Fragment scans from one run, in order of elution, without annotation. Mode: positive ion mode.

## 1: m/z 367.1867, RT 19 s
ProductMz: 367.1885 365.1056 160.0770 322.1281 203.0523 205.1321 159.0614 161.0871 256.8152 87.0480 134.0609 185.0426 133.0588 364.9782
I(rel): 100 76 39 17 9 6 6 5 5 4 4 4 4 4

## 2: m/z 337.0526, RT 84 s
ProductMz: 337.0548 300.9343 105.0262 179.0092 246.9735 319.2836 212.9695 250.0556 251.9931 315.2669 321.0485 186.0766 187.0067 319.0576
I(rel): 100 8 7 6 5 5 4 4 4 4 4 3 3 3

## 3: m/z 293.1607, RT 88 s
ProductMz: 293.1636 276.1340 115.0835 234.0743 127.0364 280.9477 240.0289 245.9688 206.9886 234.1040 177.0113 177.0598 133.0667 188.1212
I(rel): 100 24 18 13 12 12 10 10 10 9 9 9 9 9

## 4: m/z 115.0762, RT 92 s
ProductMz: 115.0769 97.0677 90.9547
I(rel): 100 25 6

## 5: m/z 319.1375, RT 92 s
ProductMz: 319.1357 176.9740 248.9630 260.9095 261.1359 286.8971 144.9142
I(rel): 100 12 11 9 9 6 5

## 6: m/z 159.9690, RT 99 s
ProductMz: 159.9703 146.9631 128.9497 113.9652 141.9599 90.9783 131.9778 91.9572 136.9540 117.9610 113.0991 142.9580 108.9460 152.0213
I(rel): 100 44 42 28 27 17 15 13 13 11 11 10 9 9

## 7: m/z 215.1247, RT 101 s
ProductMz: 215.1270 105.0339 177.0545 211.0155 163.0360 200.0175 161.0341 211.9306 148.0532 193.0000 204.9780 207.9643 192.9724 203.0784
I(rel): 100 39 21 11 8 7 7 7 6 6 5 5 5 5

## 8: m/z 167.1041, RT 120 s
ProductMz: 167.1052 138.9894 139.0698 147.0462 163.0581 102.9710 147.0673 88.9682 143.9956 162.0073
I(rel): 100 14 14 13 12 11 11 8 5 5

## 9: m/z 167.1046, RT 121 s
ProductMz: 167.1057 84.9566 102.9704 145.0283 120.0737 156.0943 127.0454 138.0474 132.0030 117.9979 164.0499 127.0779 146.9600 149.9642
I(rel): 100 17 13 11 10 8 8 8 7 7 7 7 6 6

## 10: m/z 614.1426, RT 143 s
ProductMz: 287.0539 379.0350 361.0280 303.0866 460.0802 288.0586 449.1124 595.1617 614.1404 431.1379 595.2028 343.0115 413.1230 487.0587
I(rel): 100 44 40 27 25 22 21 15 14 13 13 13 13 12

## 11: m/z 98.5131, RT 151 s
ProductMz: 98.5138 87.0070
I(rel): 100 10

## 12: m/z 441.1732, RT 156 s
ProductMz: 441.1768 397.1867 243.0361 204.9130 428.9891 356.1799 390.7693 289.0630 273.0223 409.0912 163.0374 399.1627 398.1919 400.4815
I(rel): 100 17 16 9 9 6 6 6 6 5 5 5 5 5

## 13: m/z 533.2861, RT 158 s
ProductMz: 533.2870 160.0741 177.0576 163.0344 426.4620 345.1384 518.5029 135.1122 327.9482 472.6534 413.1963 272.1610 406.0253 480.0665
I(rel): 100 11 9 5 5 4 4 4 3 3 3 3 3 3

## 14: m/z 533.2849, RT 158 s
ProductMz: 533.2833 147.0480 177.0584 516.7444 160.0735 520.5253 121.0994 386.3618 508.0017 205.1442 510.5132 520.5823 179.0746 170.0728
I(rel): 100 8 6 6 5 5 5 5 5 4 4 4 4 4

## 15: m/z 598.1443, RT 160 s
ProductMz: 271.0633 345.0358 309.0124 287.0542 434.1263 337.0461 598.1483 331.1081 579.1738 506.4528 273.0689 346.0274 360.9985 363.0534
I(rel): 100 33 26 19 18 14 13 13 13 12 11 11 11 11

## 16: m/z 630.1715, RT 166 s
ProductMz: 303.0845 630.1716 476.1180 153.0183 395.0714 377.0552 177.0541 359.0413 483.1129 129.0544 331.0986 479.1371 503.0913 304.0837
I(rel): 100 73 62 21 19 18 16 15 13 12 12 11 11 11

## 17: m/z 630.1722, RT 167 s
ProductMz: 303.0862 476.1147 630.1685 377.0552 153.0180 331.0964 465.1413 304.0909 177.0526 85.0281 359.0390 395.0631 129.0545 449.1393
I(rel): 100 67 62 33 26 21 20 20 19 16 15 13 13 11

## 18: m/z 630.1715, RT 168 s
ProductMz: 303.0865 301.0678 331.0965 393.0448 153.0220 302.0807 129.0540 476.1100 341.0505 483.1017 258.0608 377.0458 301.1534 503.0944
I(rel): 100 72 25 25 18 16 15 14 13 13 12 12 12 11

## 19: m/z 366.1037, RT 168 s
ProductMz: 301.0741 219.0123 334.0840 325.0712 343.0898 342.0725 303.0859 179.0271 302.0701 333.0687 286.0396 258.0527 347.0639 159.0015
I(rel): 100 58 43 39 36 30 28 22 22 20 19 18 16 16

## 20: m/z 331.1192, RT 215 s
ProductMz: 331.1230 250.0955 189.0056 253.1074 170.0420 229.0515 297.9814 146.0543 149.0602 325.6559 329.1849 287.9241 323.9447 206.0046
I(rel): 100 38 12 12 11 10 10 10 10 9 9 8 8 8

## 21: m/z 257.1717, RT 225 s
ProductMz: 257.1755 218.0103 140.0713 220.0159 240.0759 201.9945 241.1041 177.0514 128.9968 236.0062 204.8899 234.9965
I(rel): 100 14 12 10 7 7 7 7 6 6 5 4

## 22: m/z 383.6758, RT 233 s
ProductMz: 383.6784 374.6689 368.6747 274.0179 115.0512 191.0539 375.3705 369.6885 218.8652 370.6786 163.0435 337.1160 379.9567 297.1136
I(rel): 100 41 23 13 13 13 11 9 9 9 8 8 8 8

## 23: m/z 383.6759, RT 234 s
ProductMz: 383.6728 374.6731 288.0150 176.1323 270.9256 211.0751 225.0770 241.0833 313.1998 182.1112 211.0148 196.9980 333.1090 314.0635
I(rel): 100 19 10 9 9 9 9 9 9 8 8 8 8 8

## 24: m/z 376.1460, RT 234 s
ProductMz: 376.1475 312.1221 130.0655 178.0698 296.0874 345.1201 130.0434 320.9676 327.1405 205.0837 166.8662 263.0698 286.1123 298.1139
I(rel): 100 21 20 10 7 7 7 6 6 6 6 6 6 5

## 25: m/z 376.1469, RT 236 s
ProductMz: 376.1495 130.0678 156.0331 262.0865 245.0610 305.0728 186.0333 247.0525 150.9317 261.9300 345.0860 197.0124 283.1696 282.1147
I(rel): 100 28 11 10 10 10 8 8 8 8 8 7 7 6

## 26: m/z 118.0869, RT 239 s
ProductMz: 118.0867 107.0244 104.5195 93.0387
I(rel): 100 15 14 5

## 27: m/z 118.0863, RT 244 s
ProductMz: 118.0876 116.0273
I(rel): 100 11

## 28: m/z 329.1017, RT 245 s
ProductMz: 329.1061 299.0543 268.0746 285.0739 301.0692 314.0698 283.0520 249.1718 295.0753 233.9428 239.0614 281.9265 313.0745 270.9296
I(rel): 100 12 12 9 7 6 6 5 5 4 4 4 4 4

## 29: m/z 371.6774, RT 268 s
ProductMz: 371.6775 349.6654 327.6503 350.1660 326.6633 340.6597 341.6679 362.6698 233.0619 362.6955 335.6596 285.1433 287.1376 290.1286
I(rel): 100 7 6 4 4 3 3 3 2 2 2 2 2 2

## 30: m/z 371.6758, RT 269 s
ProductMz: 371.6752 343.0818 349.6711 362.6720 315.0828 340.6675 358.0996 247.0453 347.0661 249.1237 328.6613 222.0884 293.1235 165.0484
I(rel): 100 18 10 6 6 5 4 4 3 3 3 3 3 3

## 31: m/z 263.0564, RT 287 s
ProductMz: 263.0552 176.0088 225.0375 238.8666 260.0470 244.0982 179.0546 191.0299 236.9780 145.0433 159.0157 175.1359 204.0753 250.0425
I(rel): 100 14 12 12 10 9 8 7 7 7 7 7 6 6

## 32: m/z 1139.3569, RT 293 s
ProductMz: 395.1113 767.2235 396.1127 768.2471 365.0601 767.2725 395.0436 347.9366 380.0965
I(rel): 100 21 10 6 6 6 5 4 4

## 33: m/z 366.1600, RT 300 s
ProductMz: 357.1559 357.6591 358.1522 284.1166 285.1342 277.2187 237.0452 311.0629 349.1838 354.4040 359.1899 248.1934 268.0997 284.0736
I(rel): 100 53 30 21 13 13 12 12 12 11 11 11 11 11

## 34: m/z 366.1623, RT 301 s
ProductMz: 357.1571 357.6593 366.1666 358.1640 277.2231 156.0334 345.0212 191.0368 318.0441 312.9073 323.0385 82.0265 264.9583 357.9564
I(rel): 100 38 24 19 18 15 7 7 7 7 7 6 6 6

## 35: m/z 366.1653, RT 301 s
ProductMz: 357.1558 357.6566 277.2307 284.1168 266.9763 135.1140 195.0119 299.0394 117.0393 252.1217 357.7950 198.0797 251.0374 284.6899
I(rel): 100 26 21 19 17 17 15 15 13 12 12 11 11 10

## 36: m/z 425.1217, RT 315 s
ProductMz: 425.1237 395.0706 410.0968 162.9993 396.0732 407.3579 398.0882 403.0072 279.7206 249.9807 342.2428 401.1854 149.0151 281.8168
I(rel): 100 44 18 7 7 6 5 5 5 4 4 4 4 4

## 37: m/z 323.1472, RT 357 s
ProductMz: 323.1471 194.9326 280.0088 281.9749 321.2417 222.9375 76.9270
I(rel): 100 12 11 10 10 9 8

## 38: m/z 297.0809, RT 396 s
ProductMz: 281.0509 282.0477 257.2420 283.0360 109.1037 209.0329 248.9864 267.9974 227.0445 284.9998 117.9722 237.0098
I(rel): 100 78 40 40 34 34 34 32 31 28 25 22

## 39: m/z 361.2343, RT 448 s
ProductMz: 361.2380 233.9094 303.0483 154.0246 194.9256 301.9188 315.8365 339.0136 269.9961 213.8472 250.9350 293.1894 338.9570 359.4033
I(rel): 100 7 7 6 6 6 6 6 5 5 5 5 5 5

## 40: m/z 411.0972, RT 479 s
ProductMz: 411.0935 366.9750 327.2129 388.9599 394.1278 220.9322 283.3553 203.9275 380.0421 257.9671 174.9144 363.1087 371.1781 83.0222
I(rel): 100 6 5 5 5 4 4 4 4 4 4 4 4 3

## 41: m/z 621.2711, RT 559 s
ProductMz: 621.2724 519.2387 432.1943 389.1770 462.2153 433.2006 521.2587 548.2379 593.2855 474.2108 448.2407 596.3339 405.2071 547.2110
I(rel): 100 5 5 5 5 5 4 4 4 4 3 3 3 3

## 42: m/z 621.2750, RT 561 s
ProductMz: 621.2713 547.2316 521.2542 593.2847 461.2079 398.1693 433.2029 520.7191 493.2578 473.2460 448.2225 476.2749 577.2753 500.9024
I(rel): 100 12 9 5 5 4 4 4 4 4 4 4 4 3

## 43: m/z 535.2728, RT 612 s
ProductMz: 535.2722 419.2272 447.2202 448.2180 406.2127 434.2096 405.2094 506.2321 418.1419 435.2587 433.2047 389.1782 388.1686 489.2654
I(rel): 100 19 14 12 11 11 9 8 7 7 6 5 5 4

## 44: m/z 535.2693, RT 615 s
ProductMz: 535.2704 447.2176 419.2177 507.2761 435.2608 462.2466 391.1981 461.2327 434.2058 433.2435 496.1684 404.2058 434.2485 421.2186
I(rel): 100 15 13 10 10 9 7 7 7 7 6 6 6 5

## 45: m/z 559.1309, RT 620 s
ProductMz: 559.1324 373.1013 355.0728 372.0930 356.1629 235.0650 371.0850 225.0487 520.2376 454.9338 376.0956 265.0216 374.1081 167.0715
I(rel): 100 2 2 2 1 1 1 1 1 1 1 1 1 1

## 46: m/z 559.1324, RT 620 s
ProductMz: 559.1312 373.1028 547.3063 557.2971 195.9727 300.8100 554.4066 359.0502 374.1075 496.2888 298.0876 300.0622 361.0468 526.3369
I(rel): 100 2 1 1 1 1 1 1 1 1 1 1 1 1

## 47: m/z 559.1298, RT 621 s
ProductMz: 559.1348 299.0710 515.4099 371.1170 346.9758 384.0538 395.8538 422.2911 293.9656 539.1379 557.3599 317.2140 357.0540 521.0015
I(rel): 100 4 4 3 3 3 3 3 3 3 3 2 2 2

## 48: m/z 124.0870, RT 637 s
ProductMz: 124.0866 99.9458
I(rel): 100 5

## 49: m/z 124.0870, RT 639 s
ProductMz: 124.0877 120.9757
I(rel): 100 12

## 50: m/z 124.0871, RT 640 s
ProductMz: 124.0867 124.0663 124.0353 123.0796 123.9658
I(rel): 100 13 11 8 4

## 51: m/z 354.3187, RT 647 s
ProductMz: 354.3197 331.3077 332.3025 333.3054 313.3118 349.3199 75.0266 253.2840 349.2734 113.0710 131.0846 304.2507 226.9487 314.2868
I(rel): 100 60 24 19 17 15 14 13 13 12 12 11 11 10

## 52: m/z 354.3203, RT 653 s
ProductMz: 354.3251 331.3033 313.2900 349.2976 168.0347 117.0730 285.8537 272.2463 146.1104 252.2633 276.9420 331.3466 333.7250 168.1199
I(rel): 100 67 33 29 14 13 12 11 10 10 10 10 10 10

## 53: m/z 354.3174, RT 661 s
ProductMz: 354.3170 331.2988 313.2950 332.2993 329.3114 268.9848 223.0912 308.9095 115.0954 95.0170 215.9886 219.1614 173.9899 78.0032
I(rel): 100 37 21 14 13 12 12 10 9 9 9 8 8 7

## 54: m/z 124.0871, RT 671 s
ProductMz: 124.0859 116.9714
I(rel): 100 10

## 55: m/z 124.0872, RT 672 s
ProductMz: 124.0869 116.9712
I(rel): 100 5

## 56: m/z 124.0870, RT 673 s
ProductMz: 124.0871 123.9639 123.0882 124.0397
I(rel): 100 14 11 8

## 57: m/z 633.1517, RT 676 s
ProductMz: 633.1533 373.1021 224.0670 225.0580 223.0635 300.0625 287.9925 286.0066 371.0970 170.1276 476.6855 315.1027 322.9103 357.0720
I(rel): 100 5 2 2 2 2 2 2 2 1 1 1 1 1

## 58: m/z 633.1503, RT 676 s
ProductMz: 633.1525 374.1004 301.0579 371.1068 225.0583 223.0612 225.0414 357.0635 447.1149 268.9829 373.1017 299.0758 355.0696 226.0440
I(rel): 100 3 2 2 2 2 2 2 2 1 1 1 1 1

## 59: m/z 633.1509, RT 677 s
ProductMz: 633.1495 361.0392 285.0430 223.0665 589.0453 631.5145 172.9750 133.9741 302.0639 371.0839 612.9749 301.0556 337.8320 373.0939
I(rel): 100 2 2 2 2 2 1 1 1 1 1 1 1 1

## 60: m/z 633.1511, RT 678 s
ProductMz: 633.1522 467.1860 355.0666 501.0032 267.0057 631.4474 305.0224 287.0235 502.8091 376.2646 446.1276 375.9509 625.6520 221.0795
I(rel): 100 4 4 4 4 4 3 3 3 3 3 3 3 3

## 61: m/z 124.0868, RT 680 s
ProductMz: 124.0870 115.9623
I(rel): 100 9

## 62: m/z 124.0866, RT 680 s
ProductMz: 124.0880 83.0600
I(rel): 100 5

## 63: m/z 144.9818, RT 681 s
ProductMz: 121.9663 144.9806 131.9600 103.0497 123.9666 103.9618
I(rel): 100 64 27 15 15 8

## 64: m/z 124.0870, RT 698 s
ProductMz: 124.0879 84.0556
I(rel): 100 7

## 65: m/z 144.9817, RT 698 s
ProductMz: 144.9808 121.9674 131.9589 123.9695
I(rel): 100 99 44 20

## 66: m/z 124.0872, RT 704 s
ProductMz: 124.0875 123.0932 124.0417 123.9599 124.1176
I(rel): 100 21 9 8 5

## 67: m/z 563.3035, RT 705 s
ProductMz: 563.3026 447.2175 535.2712 419.2295 389.1677 461.2291 535.3185 433.2000 448.2159 507.2743 435.2563 433.2514 448.2612 517.2654
I(rel): 100 12 9 9 7 6 5 5 5 5 5 5 4 4

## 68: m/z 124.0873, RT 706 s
ProductMz: 124.0874 83.0673
I(rel): 100 7

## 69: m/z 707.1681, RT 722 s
ProductMz: 707.1686 273.9048 225.0489 299.0636 98.9192 372.1049 447.1124 149.0630 355.0713 360.8680 226.0451 223.9825 357.0667 165.0874
I(rel): 100 5 4 4 4 4 4 3 3 3 3 3 3 2

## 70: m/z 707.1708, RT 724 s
ProductMz: 707.1700 387.0140 374.0979 647.4940 301.0631 431.0854 661.6472 358.0880 365.9353 344.0357 359.0343 372.1149 223.0629 656.1971
I(rel): 100 4 3 3 2 2 2 2 2 2 2 2 2 1

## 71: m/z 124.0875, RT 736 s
ProductMz: 124.0875 107.0625
I(rel): 100 3

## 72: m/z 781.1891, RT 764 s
ProductMz: 781.1889 371.0985 357.0650 445.1159 225.0454 287.0133 446.1216 300.0604 373.0959 447.1252 299.0653 372.1021 227.0397 389.1190
I(rel): 100 4 3 2 2 2 2 2 2 2 2 2 1 1

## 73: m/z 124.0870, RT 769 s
ProductMz: 124.0865 107.0620
I(rel): 100 2

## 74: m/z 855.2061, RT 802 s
ProductMz: 855.2059 371.0977 299.0586 355.0685 300.0618 225.0415 357.0642 359.0268 373.1010 167.0573 284.9999 445.1227 223.0630 372.1049
I(rel): 100 21 16 16 13 11 10 9 8 8 7 7 7 7

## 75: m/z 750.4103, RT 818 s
ProductMz: 709.3804 711.3805 710.3871 693.3491 712.3779 695.3508 631.4255 694.3433 713.3730 237.1066 653.3055 472.1649 336.0651 654.3219
I(rel): 100 54 27 23 19 13 7 6 6 6 6 6 5 5

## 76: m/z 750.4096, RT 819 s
ProductMz: 709.3789 710.3854 711.3802 693.3481 712.3820 695.3446 219.0977 694.3564 653.3231 487.1829 471.1654 709.4639 175.1095 387.2051
I(rel): 100 64 40 18 17 9 7 7 6 6 5 5 4 4

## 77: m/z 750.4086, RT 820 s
ProductMz: 709.3801 711.3744 710.3844 693.3511 712.3906 694.3499 695.3416 653.3187 696.3547 487.1778 219.0921 333.0631 471.1594
I(rel): 100 40 39 16 12 10 9 8 7 6 6 6 5

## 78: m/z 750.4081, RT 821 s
ProductMz: 709.3796 711.3798 710.3831 712.3874 693.3470 694.3616
I(rel): 100 42 39 13 8 4

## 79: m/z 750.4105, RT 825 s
ProductMz: 709.3834 711.3798 710.3850 693.3519 712.3690 219.0955 331.1347 695.3462 387.2021 678.3395 489.1700 335.0731 473.1472 487.1874
I(rel): 100 67 49 25 20 13 12 11 8 8 8 7 7 7

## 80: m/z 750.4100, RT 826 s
ProductMz: 709.3877 710.3809 711.3842 693.3509 712.3834 694.3536 695.3608 481.2470 333.0706 331.1407 319.0321 184.9854 189.1714 295.1117
I(rel): 100 43 30 28 23 8 7 6 6 6 6 5 5 5

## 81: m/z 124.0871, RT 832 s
ProductMz: 124.0868 123.0902 123.9638 124.0372 124.1254 123.0541 123.1187 123.8387
I(rel): 100 13 9 6 2 2 2 1

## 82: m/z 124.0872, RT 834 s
ProductMz: 124.0873 83.0627
I(rel): 100 2

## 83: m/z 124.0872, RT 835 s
ProductMz: 124.0874 123.0922 123.9656 124.0359
I(rel): 100 21 13 12

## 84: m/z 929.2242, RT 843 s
ProductMz: 929.2283 372.1037 356.0720 445.1148 359.0277 357.0801 239.0968 299.0659 371.1013 300.0553 360.0269 373.1001 225.0406 355.0672
I(rel): 100 15 12 11 11 9 9 8 8 6 6 6 5 5

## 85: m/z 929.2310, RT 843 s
ProductMz: 929.2226 371.1070 299.0672 372.1150 446.1230 373.0746 445.1243 223.0612 356.0631 430.0836 890.2269 429.0922 360.0298 168.0424
I(rel): 100 12 9 8 6 6 6 6 5 5 5 4 4 4

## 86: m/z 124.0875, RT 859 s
ProductMz: 124.0872 84.0466
I(rel): 100 1

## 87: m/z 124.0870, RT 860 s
ProductMz: 124.0872 83.0636
I(rel): 100 1

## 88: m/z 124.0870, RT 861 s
ProductMz: 124.0874 100.9501
I(rel): 100 1

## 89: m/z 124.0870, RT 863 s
ProductMz: 124.0864 107.0619
I(rel): 100 1

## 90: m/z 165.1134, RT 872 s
ProductMz: 165.1152 148.0911 125.0793 123.9653 151.0121 151.1229 88.9306 87.9780 81.0429
I(rel): 100 31 27 24 14 14 9 8 7

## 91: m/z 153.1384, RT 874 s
ProductMz: 153.1387 113.0867
I(rel): 100 10

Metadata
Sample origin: Citrus sinensis
Acquired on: maXis 4G
Study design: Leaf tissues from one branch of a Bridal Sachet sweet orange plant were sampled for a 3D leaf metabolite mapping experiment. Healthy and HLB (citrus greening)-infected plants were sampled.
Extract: ethanol (100%)
Material: leaf
Study: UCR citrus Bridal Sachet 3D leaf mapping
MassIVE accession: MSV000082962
